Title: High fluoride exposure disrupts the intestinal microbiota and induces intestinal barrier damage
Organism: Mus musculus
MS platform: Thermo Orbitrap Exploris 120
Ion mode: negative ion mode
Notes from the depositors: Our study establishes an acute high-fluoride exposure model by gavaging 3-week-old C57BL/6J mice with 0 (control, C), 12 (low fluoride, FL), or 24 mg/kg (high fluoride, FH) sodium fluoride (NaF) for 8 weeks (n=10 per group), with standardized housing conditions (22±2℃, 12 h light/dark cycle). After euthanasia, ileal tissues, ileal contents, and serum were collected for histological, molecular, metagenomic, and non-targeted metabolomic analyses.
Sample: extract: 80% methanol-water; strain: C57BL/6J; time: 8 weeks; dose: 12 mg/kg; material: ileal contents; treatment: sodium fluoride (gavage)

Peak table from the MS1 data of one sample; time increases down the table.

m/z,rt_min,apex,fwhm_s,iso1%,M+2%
273.056,0.64,3.9e5,2,-,-
449.107,0.64,1.9e6,4,-,-
511.160,0.64,1.9e6,2,-,-
131.035,0.64,1.5e6,3,-,-
386.145,0.64,1.4e6,1,-,-
241.011,0.64,1.3e6,6,-,-
380.090,0.64,1.1e6,2,-,-
201.017,0.64,1.1e6,4,-,-
175.024,0.64,1.0e6,3,-,-
452.118,0.64,9.5e5,2,-,-
385.102,0.64,8.4e5,3,-,-
636.174,0.64,7.7e5,2,-,-
346.998,0.64,7.5e5,3,-,-
478.067,0.64,6.8e5,3,-,-
580.109,0.64,6.5e5,3,-,-
351.072,0.64,6.4e5,1,-,-
230.007,0.64,6.2e5,4,-,-
286.059,0.64,5.8e5,4,-,-
234.061,0.64,5.5e5,3,-,-
389.092,0.64,5.2e5,2,-,-
533.142,0.64,5.0e5,1,-,-
449.997,0.64,4.7e5,3,-,-
603.082,0.64,4.3e5,1,-,-
201.088,0.64,3.8e5,3,-,-
164.836,0.65,2.1e6,5,-,-
166.038,0.65,2.1e6,2,-,-
558.127,0.65,1.3e6,2,-,-
200.967,0.65,1.2e6,4,-,-
416.140,0.65,9.9e5,3,-,-
298.069,0.65,9.0e5,2,-,-
297.108,0.65,8.9e5,2,-,-
581.067,0.65,8.4e5,2,-,-
255.076,0.65,8.2e5,2,-,-
515.172,0.65,7.0e5,3,-,-
387.077,0.65,6.1e5,2,-,-
259.012,0.65,4.6e5,4,-,-
348.960,0.65,4.3e5,3,-,-
235.999,0.65,3.9e5,2,-,-
203.014,0.65,3.9e5,4,-,-
319.033,0.65,3.8e5,2,-,-
